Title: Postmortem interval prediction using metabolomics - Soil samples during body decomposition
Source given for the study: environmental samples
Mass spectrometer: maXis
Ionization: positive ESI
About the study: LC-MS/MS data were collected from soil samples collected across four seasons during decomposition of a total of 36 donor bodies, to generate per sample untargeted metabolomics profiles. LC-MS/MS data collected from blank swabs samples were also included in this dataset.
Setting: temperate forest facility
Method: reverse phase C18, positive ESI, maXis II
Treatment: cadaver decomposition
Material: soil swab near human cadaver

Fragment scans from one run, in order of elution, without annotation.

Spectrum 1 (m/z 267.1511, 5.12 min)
211.248 48
242.108 71
250.037 89
251.162 64
251.201 100

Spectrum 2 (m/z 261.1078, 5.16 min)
206.998 4
219.046 7
261.105 100

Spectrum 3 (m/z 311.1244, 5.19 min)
107.078 12
155.108 18
165.120 15
173.120 16
197.049 19
277.211 31
293.201 12
295.222 87
309.189 30
311.124 100

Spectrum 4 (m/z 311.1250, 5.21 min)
99.070 11
99.079 14
113.086 9
141.025 12
142.929 13
197.075 9
293.222 11
295.180 9
295.228 42
311.124 100

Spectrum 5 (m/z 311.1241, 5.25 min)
91.061 19
107.086 31
139.117 19
193.120 20
195.118 27
207.143 24
277.219 23
291.192 38
293.203 32
295.225 100

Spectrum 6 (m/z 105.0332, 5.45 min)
105.011 18
105.032 100
105.071 5
105.110 5

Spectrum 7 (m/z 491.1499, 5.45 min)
105.032 35
149.055 37
150.059 15
160.985 34
197.011 20
285.062 21
334.093 100
371.079 32
475.107 40
476.110 27

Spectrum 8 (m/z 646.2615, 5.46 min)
149.061 43
315.122 29
316.127 4
332.122 5
332.151 10
337.103 100
338.103 7

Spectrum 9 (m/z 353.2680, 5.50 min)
91.041 44
99.062 41
149.123 31
163.157 33
205.154 30
243.216 43
259.179 33
261.220 100
349.205 31
351.075 41

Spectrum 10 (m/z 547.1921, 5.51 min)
233.075 13
337.103 100
338.109 17
339.108 5

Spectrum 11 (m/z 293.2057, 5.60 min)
117.062 9
179.121 6
179.140 6
211.139 5
211.988 10
224.129 5
248.201 9
275.163 6
275.194 11
293.208 100

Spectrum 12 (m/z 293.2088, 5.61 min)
108.086 16
151.115 14
166.038 9
183.186 16
223.130 11
247.223 10
249.218 12
253.127 9
291.165 12
293.207 100

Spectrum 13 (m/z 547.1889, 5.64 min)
233.062 12
337.048 10
337.102 100
338.109 22
339.109 9
545.172 5
545.340 7
545.375 6

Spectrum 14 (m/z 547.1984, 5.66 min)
233.076 24
337.101 100
338.098 18
339.088 6
339.120 4
545.169 4
545.365 8

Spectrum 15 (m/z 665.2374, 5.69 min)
337.029 5
337.104 80
338.086 6
338.113 11
351.120 100
352.121 25
353.112 5

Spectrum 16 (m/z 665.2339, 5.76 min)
337.102 100
338.104 19
351.122 80
352.121 28
353.083 5
663.273 4
663.413 8
663.451 6

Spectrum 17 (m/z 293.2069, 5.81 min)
95.046 18
99.082 16
153.086 14
223.167 13
249.224 16
275.200 20
277.224 41
291.167 13
291.193 19
293.205 100

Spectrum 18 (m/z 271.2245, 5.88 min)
97.103 74
132.088 51
175.115 72
206.205 74
207.178 50
226.233 37
231.093 31
235.189 100
237.188 50
255.128 44

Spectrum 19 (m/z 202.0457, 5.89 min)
115.115 73
183.112 100

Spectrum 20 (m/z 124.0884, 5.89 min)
123.081 14
124.037 10
124.089 100
124.208 3

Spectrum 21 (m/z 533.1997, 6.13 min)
105.032 37
163.074 66
351.150 9
362.126 100
363.130 11
381.096 18
399.109 37
503.135 48
504.142 16
521.156 13

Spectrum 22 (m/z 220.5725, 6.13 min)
105.002 25
105.032 19
106.040 18
106.845 16
150.136 13
163.074 100
197.018 15
203.168 13
209.922 14
215.025 13

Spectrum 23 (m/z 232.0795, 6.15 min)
105.031 100
160.967 20
163.060 16
164.981 21
173.041 20
178.986 22
193.005 24
197.009 43
198.006 23
215.019 26

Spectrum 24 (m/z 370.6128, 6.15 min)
105.034 98
163.075 100
164.083 21
185.098 18
212.204 19
230.187 28
255.055 18
311.062 14
318.007 15
368.144 25

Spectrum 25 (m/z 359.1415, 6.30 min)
105.037 5
121.001 5
162.990 4
163.076 100
164.077 13
179.071 23
180.082 5
297.245 5

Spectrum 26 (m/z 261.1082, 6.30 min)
95.047 11
183.102 5
191.108 4
214.096 7
231.083 6
247.229 7
254.822 5
259.199 9
261.105 100

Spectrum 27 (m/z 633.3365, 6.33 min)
319.215 8
337.056 11
337.102 100
338.098 18

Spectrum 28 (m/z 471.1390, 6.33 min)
89.062 90
147.122 89
177.114 76
193.081 94
233.076 100
237.043 75
249.046 93
287.120 82
337.067 78
469.341 82

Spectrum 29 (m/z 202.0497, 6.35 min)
85.070 16
202.046 100

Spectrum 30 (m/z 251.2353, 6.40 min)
95.084 79
135.114 57
137.090 79
164.987 56
169.160 77
191.165 100
193.157 69

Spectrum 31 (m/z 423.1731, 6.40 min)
93.075 8
127.063 8
192.142 6
217.187 8
301.141 9
371.200 8
421.211 11
421.260 6
421.290 9
423.178 100

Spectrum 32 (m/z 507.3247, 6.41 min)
121.056 4
133.080 7
177.124 8
178.117 3
283.105 4
287.227 5
319.237 5
337.090 5
487.353 6
507.322 100

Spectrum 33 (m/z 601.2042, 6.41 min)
133.084 4
177.115 5
233.081 4
243.129 4
261.101 11
261.222 7
307.159 5
365.131 20
597.690 4
601.198 100

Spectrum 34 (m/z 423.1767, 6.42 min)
133.074 7
163.140 6
180.993 10
251.075 7
301.145 16
353.199 8
371.192 6
407.346 6
421.221 15
423.176 100

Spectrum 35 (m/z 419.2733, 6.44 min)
163.054 5
163.081 8
175.096 3
219.117 4
239.163 4
255.214 4
293.132 7
339.153 4
401.189 5
419.269 100

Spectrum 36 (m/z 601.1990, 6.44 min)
233.077 5
254.137 5
261.107 12
319.202 4
365.128 10
366.146 6
381.102 7
382.070 4
545.346 4
601.200 100

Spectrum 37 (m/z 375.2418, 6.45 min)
133.079 50
149.062 99
189.106 75
239.966 36
319.196 45
341.197 100
356.350 48
371.199 41
373.182 99
373.215 46

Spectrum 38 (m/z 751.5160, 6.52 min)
105.067 1
337.105 3
365.134 2
369.248 1
399.166 1
409.148 1
435.142 1
748.574 2
749.512 1
751.516 100

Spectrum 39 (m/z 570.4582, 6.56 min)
133.085 40
159.052 19
177.112 32
221.147 20
245.066 53
421.338 22
457.334 23
495.236 20
553.420 100
554.409 30

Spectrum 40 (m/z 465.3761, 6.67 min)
89.058 33
99.095 22
117.075 24
133.089 30
177.117 20
183.209 23
283.171 80
284.181 23
403.335 30
465.370 100

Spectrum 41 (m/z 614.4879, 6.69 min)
133.087 17
149.061 8
177.104 7
315.280 8
325.194 12
327.201 11
597.416 7
597.463 12
598.455 13
614.486 100

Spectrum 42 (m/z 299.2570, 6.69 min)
95.087 32
125.132 23
139.153 20
153.158 20
190.170 18
245.222 26
263.222 20
264.241 19
281.226 19
299.253 100

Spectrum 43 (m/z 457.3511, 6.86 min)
207.168 11
211.102 7
225.079 8
233.146 16
309.239 7
338.198 7
438.339 7
455.327 15
455.354 22
457.351 100

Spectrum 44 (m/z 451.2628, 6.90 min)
111.116 73
147.077 100
282.071 80
295.278 75
297.210 100
329.077 80
433.287 75
449.255 94
449.283 77
449.336 77

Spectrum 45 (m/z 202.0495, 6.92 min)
105.069 12
120.051 15
174.046 11
202.049 100

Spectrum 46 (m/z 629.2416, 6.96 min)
152.091 4
156.099 4
261.109 15
265.098 4
337.075 7
409.127 13
436.726 4
507.181 5
508.191 5
629.234 100

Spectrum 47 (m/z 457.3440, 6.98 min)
121.092 8
149.130 6
163.103 6
177.166 6
179.074 6
202.169 7
253.056 7
411.338 7
413.330 8
457.344 100

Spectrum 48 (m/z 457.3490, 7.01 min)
191.104 8
207.053 10
299.171 13
303.161 9
333.109 8
336.934 8
337.094 7
411.340 10
441.223 7
457.350 100

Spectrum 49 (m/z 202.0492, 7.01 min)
201.112 15
202.048 100

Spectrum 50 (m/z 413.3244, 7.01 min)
102.047 6
133.097 7
137.113 6
148.054 6
233.089 6
271.208 6
395.360 9
397.344 6
411.382 8
413.320 100

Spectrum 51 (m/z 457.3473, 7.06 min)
109.067 7
133.079 8
183.088 7
189.168 7
219.143 9
271.046 7
287.157 7
455.149 7
455.318 8
457.350 100

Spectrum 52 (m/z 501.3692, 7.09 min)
172.085 9
215.178 7
223.098 7
223.964 7
375.233 8
433.267 8
464.367 8
482.377 10
499.348 10
501.376 100

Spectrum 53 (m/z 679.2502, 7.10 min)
337.103 58
338.108 9
365.134 100
366.137 27
677.473 8

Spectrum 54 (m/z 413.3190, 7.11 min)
145.101 8
149.096 7
191.074 6
281.169 8
305.049 7
393.310 8
393.351 10
395.358 7
411.341 7
413.320 100

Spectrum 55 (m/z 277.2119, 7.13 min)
235.160 22
237.024 18
259.238 4
277.208 100

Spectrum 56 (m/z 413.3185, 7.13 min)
167.097 7
201.117 8
207.139 7
227.185 7
263.232 7
271.198 8
393.345 11
411.326 16
411.376 17
413.323 100

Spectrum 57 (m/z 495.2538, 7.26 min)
126.059 7
282.124 7
337.105 10
439.193 16
448.334 8
479.394 8
492.296 6
493.247 6
493.337 9
495.254 100

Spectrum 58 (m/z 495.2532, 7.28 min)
115.073 7
259.179 9
365.189 8
379.283 6
393.296 7
441.187 10
441.218 7
479.389 20
493.317 6
495.258 100

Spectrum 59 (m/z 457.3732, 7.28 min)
163.108 36
165.123 35
231.177 47
243.176 37
256.222 37
262.233 54
325.172 33
439.352 96
440.357 77
455.343 100

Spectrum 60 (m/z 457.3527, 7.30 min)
111.107 4
169.116 4
250.260 4
283.205 6
397.375 5
411.330 5
421.331 5
439.355 6
455.320 4
457.348 100

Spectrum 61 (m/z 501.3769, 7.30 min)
113.056 6
175.113 6
175.136 6
266.227 6
291.094 9
429.039 6
498.217 10
499.285 12
499.374 9
501.377 100

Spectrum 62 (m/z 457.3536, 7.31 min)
123.115 6
162.139 4
165.886 3
191.126 4
201.157 3
233.192 4
251.167 3
308.159 3
427.365 4
457.352 100

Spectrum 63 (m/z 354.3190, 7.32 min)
118.089 62
131.078 100
147.085 57
230.135 52
265.239 49
276.254 55
313.291 87
331.305 63
352.112 73
354.322 62

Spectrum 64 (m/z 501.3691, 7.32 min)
221.093 78
243.109 95
245.120 97
245.139 63
261.106 91
321.248 100
438.313 63
471.290 95
499.318 70
499.375 82

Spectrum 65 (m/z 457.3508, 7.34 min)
163.102 14
179.139 11
244.173 12
259.136 9
403.325 9
413.200 9
413.325 9
437.327 10
441.326 13
457.352 100

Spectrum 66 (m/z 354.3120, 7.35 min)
177.159 33
225.073 37
243.212 40
293.263 37
331.219 43
331.289 93
332.284 65
333.280 33
352.109 33
354.307 100

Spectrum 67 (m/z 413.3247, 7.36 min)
201.155 49
232.990 36
255.118 38
353.099 39
356.201 48
357.184 52
395.360 34
397.328 67
411.316 44
411.358 100

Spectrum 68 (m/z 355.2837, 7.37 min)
97.068 26
179.073 18
183.095 21
222.057 16
313.280 17
314.299 16
315.300 20
331.306 44
333.294 18
355.289 100

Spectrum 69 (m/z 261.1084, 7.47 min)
259.107 3
261.107 100

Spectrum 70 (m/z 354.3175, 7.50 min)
97.044 21
173.128 31
233.076 31
288.204 21
313.244 22
314.298 24
331.217 25
331.308 100
339.323 21
349.311 26

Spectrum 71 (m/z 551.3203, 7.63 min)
96.095 10
266.987 7
337.095 8
371.095 10
449.272 9
451.255 10
452.279 12
477.233 16
549.317 8
551.315 100

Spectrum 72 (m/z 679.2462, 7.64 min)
337.036 4
337.103 65
338.104 13
365.070 5
365.136 100
366.135 21
367.147 5

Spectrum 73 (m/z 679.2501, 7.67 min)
337.105 62
338.115 12
339.115 4
365.133 100
366.077 4
366.137 25

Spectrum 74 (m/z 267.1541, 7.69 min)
121.101 27
125.098 17
157.109 18
166.176 33
247.239 22
248.237 33
249.139 20
265.129 19
265.258 20
267.151 100

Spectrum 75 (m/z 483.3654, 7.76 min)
93.073 10
125.098 11
189.122 14
228.130 11
239.211 10
465.307 12
468.370 10
481.301 10
481.343 15
483.370 100

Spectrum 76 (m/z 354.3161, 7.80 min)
112.122 37
117.080 34
129.075 33
147.085 47
154.106 33
181.153 37
313.297 40
331.290 42
332.294 52
354.321 100

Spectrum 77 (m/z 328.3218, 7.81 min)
97.104 26
127.111 25
173.140 29
177.164 24
257.171 27
267.269 23
275.271 32
310.305 100
326.210 64
326.332 24

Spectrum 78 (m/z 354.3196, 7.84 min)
97.104 62
139.106 60
221.972 64
222.040 55
293.207 77
313.138 45
313.285 51
333.264 49
349.308 100
352.179 57

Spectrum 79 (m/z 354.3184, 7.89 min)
93.038 68
117.069 91
199.161 77
211.090 76
213.029 84
222.047 76
265.234 96
319.274 82
331.324 86
350.246 100

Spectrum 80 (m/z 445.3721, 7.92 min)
95.091 70
133.066 81
177.162 91
227.092 75
241.198 70
255.170 75
405.277 75
427.363 75
443.328 100
443.373 67

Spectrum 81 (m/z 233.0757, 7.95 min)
164.112 8
233.073 100

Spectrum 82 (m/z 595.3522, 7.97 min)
253.137 7
297.251 10
482.223 6
493.303 6
520.284 7
537.246 10
539.278 11
575.434 8
593.321 41
595.348 100

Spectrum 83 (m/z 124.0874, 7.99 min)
123.079 12
123.096 15
124.061 5
124.086 100

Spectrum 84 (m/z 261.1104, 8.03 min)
261.041 13
261.111 100
261.179 7
261.289 2

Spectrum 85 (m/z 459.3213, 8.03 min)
97.102 65
109.094 56
199.169 42
275.137 48
302.286 41
303.183 100
397.294 46
415.359 46
426.351 42
457.310 66

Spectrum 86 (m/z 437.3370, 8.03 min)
99.044 4
163.134 3
173.136 4
197.139 5
243.106 3
253.193 3
283.160 3
285.225 5
363.312 3
437.339 100

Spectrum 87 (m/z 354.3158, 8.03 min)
115.026 19
165.096 26
233.076 33
298.237 19
315.265 24
331.302 76
332.282 23
333.308 35
350.262 18
354.318 100

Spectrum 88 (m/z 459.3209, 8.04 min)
111.112 2
123.111 2
225.126 1
227.178 2
290.061 2
421.354 2
444.313 2
445.334 2
457.308 2
459.321 100

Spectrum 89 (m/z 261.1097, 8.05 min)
261.070 15
261.112 100

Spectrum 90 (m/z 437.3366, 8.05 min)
95.090 5
173.141 4
214.830 3
227.083 3
233.152 3
325.108 4
354.262 4
421.352 5
435.322 3
437.340 100

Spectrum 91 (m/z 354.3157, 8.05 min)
120.046 21
147.083 23
167.177 25
267.242 31
313.293 26
314.295 25
331.306 86
332.310 21
338.329 19
354.318 100

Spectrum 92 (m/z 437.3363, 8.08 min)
121.081 11
201.172 7
213.119 7
234.163 6
235.239 6
274.933 10
297.210 9
363.249 6
420.320 9
437.337 100

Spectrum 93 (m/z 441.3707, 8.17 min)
146.957 13
149.103 15
205.194 15
215.174 16
242.151 18
242.224 14
288.242 14
328.272 15
439.332 23
441.366 100

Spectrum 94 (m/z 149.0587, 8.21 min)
105.034 48
149.059 100

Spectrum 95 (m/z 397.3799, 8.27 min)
81.073 29
135.114 30
175.153 25
187.147 18
215.183 30
229.199 21
243.207 26
283.253 20
365.104 21
397.385 100

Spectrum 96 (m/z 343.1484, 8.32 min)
105.032 12
163.076 100
341.225 14

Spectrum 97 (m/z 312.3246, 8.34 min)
149.057 91
169.121 98
292.206 61
292.310 59
294.200 89
294.297 100

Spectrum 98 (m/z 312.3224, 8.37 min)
88.076 15
149.050 13
149.073 17
165.120 17
228.202 10
247.158 13
293.129 3
312.322 100

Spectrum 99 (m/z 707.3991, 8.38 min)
117.092 8
225.144 5
297.020 7
337.068 12
337.105 28
365.130 51
366.139 9
367.122 5
651.338 5
707.399 100

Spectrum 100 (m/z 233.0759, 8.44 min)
233.031 16
233.074 100
